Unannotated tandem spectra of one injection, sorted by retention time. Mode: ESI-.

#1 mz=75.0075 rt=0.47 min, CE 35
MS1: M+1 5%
>25%: 75.008
5-25%: 59.966
<5%: 53.444	54.008	54.022	54.023	62.616	66.591

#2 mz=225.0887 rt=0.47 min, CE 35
>25%: 61.987	156.012	185.070	198.078	219.203	225.089
5-25%: 60.974	65.013	68.900	76.018

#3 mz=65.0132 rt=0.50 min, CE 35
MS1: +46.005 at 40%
>25%: 65.013
<5%: 64.006	64.969

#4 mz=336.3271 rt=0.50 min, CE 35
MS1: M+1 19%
>25%: 336.327
<5%: 58.029	63.960	66.958	66.960	70.999	143.962	159.848	254.907	256.248

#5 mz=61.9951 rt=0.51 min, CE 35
>25%: 61.987	61.995
<5%: 60.992

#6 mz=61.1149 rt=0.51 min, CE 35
>25%: 60.992

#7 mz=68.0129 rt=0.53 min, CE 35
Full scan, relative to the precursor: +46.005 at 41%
>25%: 50.002	68.013
<5%: 65.997

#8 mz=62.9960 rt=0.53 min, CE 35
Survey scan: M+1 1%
>25%: 62.996
<5%: 60.992

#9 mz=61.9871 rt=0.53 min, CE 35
>25%: 61.987	61.995
<5%: 60.992

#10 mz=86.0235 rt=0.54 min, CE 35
>25%: 86.024
5-25%: 50.220	61.695	66.505	69.207	69.250	75.487	77.733	78.256	79.690

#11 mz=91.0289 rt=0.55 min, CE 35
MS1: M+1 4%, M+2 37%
>25%: 91.029
5-25%: 50.002	64.018	74.990
<5%: 59.966	65.013	75.961

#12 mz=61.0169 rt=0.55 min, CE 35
>25%: 60.992

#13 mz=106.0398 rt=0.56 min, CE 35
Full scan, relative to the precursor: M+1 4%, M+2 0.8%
>25%: 106.040
5-25%: 64.018	65.013
<5%: 79.029

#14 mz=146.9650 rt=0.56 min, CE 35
>25%: 61.987
5-25%: 105.045	106.040	119.024	120.055
<5%: 65.013	71.935	72.024	81.045	82.040

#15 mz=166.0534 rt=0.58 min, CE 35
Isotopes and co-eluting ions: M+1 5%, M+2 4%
>25%: 79.956	166.054
<5%: 80.964

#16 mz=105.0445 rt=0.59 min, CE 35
>25%: 64.018	105.045
5-25%: 65.013
<5%: 60.064	78.034

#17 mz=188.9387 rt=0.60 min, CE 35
>25%: 56.995	188.939
5-25%: 59.984	106.040	147.067
<5%: 65.013	82.040	148.051	162.067	162.959

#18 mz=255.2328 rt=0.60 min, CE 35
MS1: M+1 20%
>25%: 255.233

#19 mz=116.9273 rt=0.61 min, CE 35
>25%: 116.927
5-25%: 99.925
<5%: 73.028	90.009	99.008

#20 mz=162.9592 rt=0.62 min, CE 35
>25%: 56.995	121.051	122.966	140.977
5-25%: 65.013	82.040	95.060	120.043	120.056	136.051

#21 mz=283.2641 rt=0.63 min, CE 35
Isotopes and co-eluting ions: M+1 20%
>25%: 283.264

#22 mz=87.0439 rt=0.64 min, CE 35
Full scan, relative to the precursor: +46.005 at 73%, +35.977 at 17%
>25%: 87.044
5-25%: 74.988	75.009

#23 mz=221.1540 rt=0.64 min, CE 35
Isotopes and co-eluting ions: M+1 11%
>25%: 221.154
<5%: 56.995	59.984	72.969	75.101	114.937	127.075	164.084	177.092	207.139

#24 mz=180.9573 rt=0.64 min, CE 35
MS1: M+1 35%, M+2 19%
>25%: 74.993	140.965
5-25%: 95.975	158.976
<5%: 61.987	78.958	80.916	154.040	180.957

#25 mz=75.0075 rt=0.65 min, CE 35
>25%: 75.008
5-25%: 59.966
<5%: 60.480	61.211	64.138	64.744	67.169	69.490	69.618	72.590

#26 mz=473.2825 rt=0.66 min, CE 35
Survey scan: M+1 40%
>25%: 473.283
5-25%: 205.159
<5%: 66.009	74.976	386.828	457.252

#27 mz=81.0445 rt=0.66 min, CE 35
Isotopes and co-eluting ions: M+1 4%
>25%: 81.045
5-25%: 65.013
<5%: 64.018

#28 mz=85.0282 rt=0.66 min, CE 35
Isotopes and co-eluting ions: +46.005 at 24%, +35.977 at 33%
>25%: 85.028
5-25%: 58.907	61.038	69.076

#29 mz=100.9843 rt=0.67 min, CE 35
>25%: 56.995	58.029	59.086	60.992	74.993	81.968	84.950	95.104

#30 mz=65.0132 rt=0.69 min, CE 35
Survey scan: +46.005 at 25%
>25%: 65.013
<5%: 64.005	64.969

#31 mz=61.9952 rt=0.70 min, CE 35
>25%: 61.987	61.995
<5%: 60.992

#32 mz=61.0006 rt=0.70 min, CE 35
>25%: 60.992

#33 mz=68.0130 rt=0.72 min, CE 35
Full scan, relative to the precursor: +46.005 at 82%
>25%: 50.002	68.013
<5%: 65.997

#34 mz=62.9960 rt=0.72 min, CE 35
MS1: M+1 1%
>25%: 62.996

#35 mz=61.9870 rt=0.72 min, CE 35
>25%: 61.987	61.995
<5%: 60.992

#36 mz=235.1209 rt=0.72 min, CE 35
>25%: 177.091	235.121
5-25%: 218.094	220.098
<5%: 190.099	207.138	216.102	217.087	217.110	220.147

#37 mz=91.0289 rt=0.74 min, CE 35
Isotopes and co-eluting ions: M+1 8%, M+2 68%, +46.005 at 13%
>25%: 50.002	91.029
5-25%: 74.990
<5%: 59.013	59.966	64.018	65.013	75.109	75.961	82.092

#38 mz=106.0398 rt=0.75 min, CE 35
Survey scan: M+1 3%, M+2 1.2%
>25%: 106.040
5-25%: 64.018	65.013
<5%: 53.000	56.906	72.938	72.940	82.008	83.119

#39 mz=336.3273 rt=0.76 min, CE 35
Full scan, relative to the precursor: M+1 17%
>25%: 336.327
5-25%: 218.905
<5%: 58.029	74.949	75.002	107.144	151.940	199.050

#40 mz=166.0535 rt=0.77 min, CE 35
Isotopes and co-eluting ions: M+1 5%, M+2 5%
>25%: 79.956	166.054
<5%: 80.964

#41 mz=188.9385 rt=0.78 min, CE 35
>25%: 56.995	188.939
5-25%: 59.984	106.040	147.067
<5%: 65.013	82.040	120.056	148.051	162.960

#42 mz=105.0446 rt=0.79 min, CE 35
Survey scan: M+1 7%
>25%: 64.018	105.045
5-25%: 65.013
<5%: 68.914	78.034

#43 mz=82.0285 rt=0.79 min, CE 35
>25%: 82.029
5-25%: 64.018	65.997	66.009

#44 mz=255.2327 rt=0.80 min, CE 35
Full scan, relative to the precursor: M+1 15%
>25%: 255.233

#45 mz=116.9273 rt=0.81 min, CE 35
>25%: 116.927
5-25%: 90.009	99.925
<5%: 68.919	73.028

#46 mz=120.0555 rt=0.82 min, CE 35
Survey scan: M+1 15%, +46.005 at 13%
>25%: 120.056
<5%: 61.987	63.927	65.013	65.997	71.037	79.029	94.992	110.925	114.986

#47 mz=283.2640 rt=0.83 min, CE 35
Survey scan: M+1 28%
>25%: 283.264

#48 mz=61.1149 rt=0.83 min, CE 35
>25%: 60.992

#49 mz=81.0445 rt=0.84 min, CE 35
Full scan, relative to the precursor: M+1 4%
>25%: 81.045
5-25%: 64.018	65.013

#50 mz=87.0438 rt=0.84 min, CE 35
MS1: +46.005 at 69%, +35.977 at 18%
>25%: 87.044
<5%: 56.932	69.034

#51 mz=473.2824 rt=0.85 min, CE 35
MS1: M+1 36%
>25%: 473.283
5-25%: 205.159
<5%: 68.891	68.944	205.810	267.116	354.720	457.252

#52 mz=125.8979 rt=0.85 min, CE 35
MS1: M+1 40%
>25%: 125.899
<5%: 66.048	66.916	94.023

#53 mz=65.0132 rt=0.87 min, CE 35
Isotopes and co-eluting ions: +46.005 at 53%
>25%: 65.013
<5%: 64.005	64.969

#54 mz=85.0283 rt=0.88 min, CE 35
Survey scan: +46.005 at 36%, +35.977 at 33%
>25%: 85.028
5-25%: 84.950	84.989	85.003

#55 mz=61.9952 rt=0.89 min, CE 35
>25%: 61.987	61.995
<5%: 60.992

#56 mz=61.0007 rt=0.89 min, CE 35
>25%: 60.992

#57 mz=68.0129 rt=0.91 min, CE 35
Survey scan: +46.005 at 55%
>25%: 50.002	68.013
<5%: 65.997

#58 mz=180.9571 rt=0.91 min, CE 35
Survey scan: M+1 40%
>25%: 74.993	140.965
5-25%: 158.975
<5%: 61.987	78.958	80.916	95.975	110.096	159.919	180.957

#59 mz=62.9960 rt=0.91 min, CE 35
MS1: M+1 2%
>25%: 62.996
<5%: 60.992

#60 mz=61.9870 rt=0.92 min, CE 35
>25%: 61.987	61.995
<5%: 60.992

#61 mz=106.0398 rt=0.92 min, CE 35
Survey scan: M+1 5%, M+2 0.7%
>25%: 106.040
5-25%: 64.018	65.013
<5%: 79.029

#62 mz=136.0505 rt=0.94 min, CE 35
>25%: 67.029	106.040	109.040	118.040	136.051
5-25%: 65.013	65.997	75.092	94.040	96.032

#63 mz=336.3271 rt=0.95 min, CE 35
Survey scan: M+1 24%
>25%: 336.327
<5%: 58.029	61.033	69.008	101.991	128.086	222.121	222.131	254.906	269.809

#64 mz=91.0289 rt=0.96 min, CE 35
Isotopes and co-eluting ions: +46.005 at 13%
>25%: 91.029
5-25%: 50.002	64.018	74.990
<5%: 59.966	65.013	75.961

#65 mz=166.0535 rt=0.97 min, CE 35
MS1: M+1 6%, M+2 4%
>25%: 79.956	166.053
<5%: 80.964

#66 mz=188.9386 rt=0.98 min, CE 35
>25%: 56.995	188.939
5-25%: 59.984	106.040	147.067
<5%: 65.997	103.058	148.961	162.066	162.959

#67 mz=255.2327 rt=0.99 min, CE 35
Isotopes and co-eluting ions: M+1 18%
>25%: 255.233

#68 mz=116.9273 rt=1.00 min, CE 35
>25%: 116.927
5-25%: 99.925
<5%: 73.028	90.009

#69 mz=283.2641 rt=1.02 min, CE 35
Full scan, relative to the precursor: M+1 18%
>25%: 283.264

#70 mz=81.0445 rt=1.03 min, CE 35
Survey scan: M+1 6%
>25%: 81.045
5-25%: 64.018	65.013

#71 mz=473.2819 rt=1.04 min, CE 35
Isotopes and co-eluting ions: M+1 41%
>25%: 473.283
5-25%: 205.159
<5%: 66.072	74.886	182.854	223.225	223.235	349.182	457.251	459.007

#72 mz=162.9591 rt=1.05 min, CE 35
>25%: 56.995	121.051	122.966	140.977
5-25%: 65.013	82.040	120.056	136.050	162.959
<5%: 61.987

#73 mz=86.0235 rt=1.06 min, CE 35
>25%: 86.024
5-25%: 58.022	65.974	66.059	66.063	73.879

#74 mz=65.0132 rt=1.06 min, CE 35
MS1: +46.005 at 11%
>25%: 65.013
<5%: 64.005	64.969

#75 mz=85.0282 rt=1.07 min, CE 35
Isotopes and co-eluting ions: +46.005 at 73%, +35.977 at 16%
>25%: 85.028
5-25%: 84.950	84.989	85.003	85.040

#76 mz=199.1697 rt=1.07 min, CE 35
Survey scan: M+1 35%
>25%: 199.170
5-25%: 65.013	157.052	172.062
<5%: 106.040	116.933	130.040	131.035	156.012	172.051

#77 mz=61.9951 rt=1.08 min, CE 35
>25%: 61.987	61.995
<5%: 60.992

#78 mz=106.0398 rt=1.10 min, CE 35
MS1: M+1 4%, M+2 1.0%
>25%: 106.040
5-25%: 64.018	65.013
<5%: 75.936	79.029

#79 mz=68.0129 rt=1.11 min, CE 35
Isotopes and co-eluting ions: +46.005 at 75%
>25%: 50.002	68.013
<5%: 65.997

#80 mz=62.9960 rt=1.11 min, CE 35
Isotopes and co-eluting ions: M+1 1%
>25%: 62.996

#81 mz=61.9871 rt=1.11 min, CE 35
>25%: 61.987	61.995
<5%: 60.992

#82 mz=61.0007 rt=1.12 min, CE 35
>25%: 60.992

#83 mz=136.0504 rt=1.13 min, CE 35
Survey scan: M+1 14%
>25%: 65.013	67.029	94.040	96.032	106.040	118.040	136.050
5-25%: 66.008	81.045	109.039

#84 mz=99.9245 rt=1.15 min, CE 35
>25%: 99.925
5-25%: 58.029
<5%: 69.063

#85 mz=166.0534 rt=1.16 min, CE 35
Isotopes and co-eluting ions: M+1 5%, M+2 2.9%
>25%: 79.956	166.053
<5%: 80.964

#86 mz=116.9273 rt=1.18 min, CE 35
>25%: 116.927
5-25%: 99.925
<5%: 73.028

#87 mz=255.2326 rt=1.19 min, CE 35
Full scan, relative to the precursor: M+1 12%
>25%: 255.233

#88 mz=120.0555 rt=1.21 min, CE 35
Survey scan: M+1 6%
>25%: 120.056
<5%: 59.955	61.987	65.013	65.997	73.918	75.914	79.029	79.981	105.032

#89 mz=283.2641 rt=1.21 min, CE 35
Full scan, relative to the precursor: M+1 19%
>25%: 283.264
<5%: 221.274

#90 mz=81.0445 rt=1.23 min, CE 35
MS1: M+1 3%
>25%: 81.045
5-25%: 65.013
<5%: 64.018

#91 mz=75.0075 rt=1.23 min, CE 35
>25%: 75.008
5-25%: 59.966
<5%: 53.655	54.881	54.970	55.352	55.449	66.313	68.208	71.958

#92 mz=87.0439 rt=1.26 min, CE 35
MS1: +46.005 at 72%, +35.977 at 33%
>25%: 87.044
<5%: 72.023	75.091

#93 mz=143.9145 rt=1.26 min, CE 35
>25%: 99.925
5-25%: 143.915

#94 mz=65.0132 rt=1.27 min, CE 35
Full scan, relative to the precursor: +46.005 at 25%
>25%: 65.013
<5%: 64.006	64.969

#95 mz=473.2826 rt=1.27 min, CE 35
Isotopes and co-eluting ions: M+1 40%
>25%: 473.283
5-25%: 205.159
<5%: 83.956	166.054	179.814	227.025	269.165	286.050	408.492	457.252

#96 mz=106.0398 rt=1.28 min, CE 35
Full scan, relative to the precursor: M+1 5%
>25%: 106.040
5-25%: 64.018	65.013

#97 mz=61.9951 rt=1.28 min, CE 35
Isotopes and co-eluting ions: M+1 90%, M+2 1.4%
>25%: 61.987	61.995
<5%: 60.992

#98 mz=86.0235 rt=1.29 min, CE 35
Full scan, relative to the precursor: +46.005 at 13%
>25%: 86.024
5-25%: 62.245	63.641	66.248	69.006	78.498

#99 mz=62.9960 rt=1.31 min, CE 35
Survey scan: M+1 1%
>25%: 62.996
<5%: 60.992

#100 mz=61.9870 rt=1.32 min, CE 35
>25%: 61.987	61.995
<5%: 60.992

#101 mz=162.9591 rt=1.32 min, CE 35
>25%: 56.995	121.051	122.966	140.977
5-25%: 65.013	82.040	120.043	120.056	136.051	162.959

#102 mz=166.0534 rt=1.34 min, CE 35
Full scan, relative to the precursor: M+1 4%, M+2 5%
>25%: 79.956	166.054
<5%: 80.964

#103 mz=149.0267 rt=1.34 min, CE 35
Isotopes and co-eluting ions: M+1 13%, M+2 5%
>25%: 65.013	101.023	106.040	149.027
5-25%: 65.997	77.892	81.045	82.028	90.083	122.035

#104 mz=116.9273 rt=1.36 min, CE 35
>25%: 116.927
5-25%: 99.925

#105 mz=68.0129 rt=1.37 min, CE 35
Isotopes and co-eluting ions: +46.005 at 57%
>25%: 50.002	68.013
<5%: 62.010	65.997

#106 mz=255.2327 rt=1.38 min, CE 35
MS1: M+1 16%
>25%: 255.233

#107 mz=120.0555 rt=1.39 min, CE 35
>25%: 120.056
<5%: 59.968	61.987	63.918	65.013	69.028	72.050	79.029	93.008	105.032

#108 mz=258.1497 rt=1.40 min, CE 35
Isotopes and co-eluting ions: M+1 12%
>25%: 258.150
5-25%: 173.047
<5%: 116.927	159.032	186.055

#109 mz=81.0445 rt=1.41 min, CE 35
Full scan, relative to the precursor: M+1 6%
>25%: 81.045
5-25%: 65.013
<5%: 64.018

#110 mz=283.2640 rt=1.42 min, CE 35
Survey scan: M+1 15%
>25%: 283.264
<5%: 283.042

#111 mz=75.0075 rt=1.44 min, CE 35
>25%: 75.008
5-25%: 59.966
<5%: 62.717	63.546	65.384	69.584	71.857	72.331

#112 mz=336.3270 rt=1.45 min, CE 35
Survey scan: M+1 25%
>25%: 336.328
<5%: 52.030	58.029	82.885	141.939	146.082	147.886	279.095

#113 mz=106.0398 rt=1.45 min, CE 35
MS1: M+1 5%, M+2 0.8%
>25%: 106.040
5-25%: 64.018	65.013
<5%: 79.029

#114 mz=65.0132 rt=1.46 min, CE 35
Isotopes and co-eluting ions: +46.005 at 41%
>25%: 65.013
<5%: 64.006	64.969

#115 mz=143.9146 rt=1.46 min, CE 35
>25%: 99.925
5-25%: 143.915
<5%: 65.997	100.925

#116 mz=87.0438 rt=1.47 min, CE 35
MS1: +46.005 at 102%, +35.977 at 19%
>25%: 87.044
<5%: 51.018	74.731	75.322	79.035

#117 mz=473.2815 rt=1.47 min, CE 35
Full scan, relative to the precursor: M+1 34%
>25%: 473.283
5-25%: 205.159
<5%: 97.091	157.142	172.158	173.120	225.191	227.027	323.912	457.251

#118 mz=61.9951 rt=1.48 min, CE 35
>25%: 61.987	61.995
<5%: 60.992

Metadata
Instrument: Q Exactive
Preparation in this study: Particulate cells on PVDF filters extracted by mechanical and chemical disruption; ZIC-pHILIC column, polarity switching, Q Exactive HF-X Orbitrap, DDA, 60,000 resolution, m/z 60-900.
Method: HILIC negative mode DDA
Run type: standard
Material: standard mix of compounds in water
This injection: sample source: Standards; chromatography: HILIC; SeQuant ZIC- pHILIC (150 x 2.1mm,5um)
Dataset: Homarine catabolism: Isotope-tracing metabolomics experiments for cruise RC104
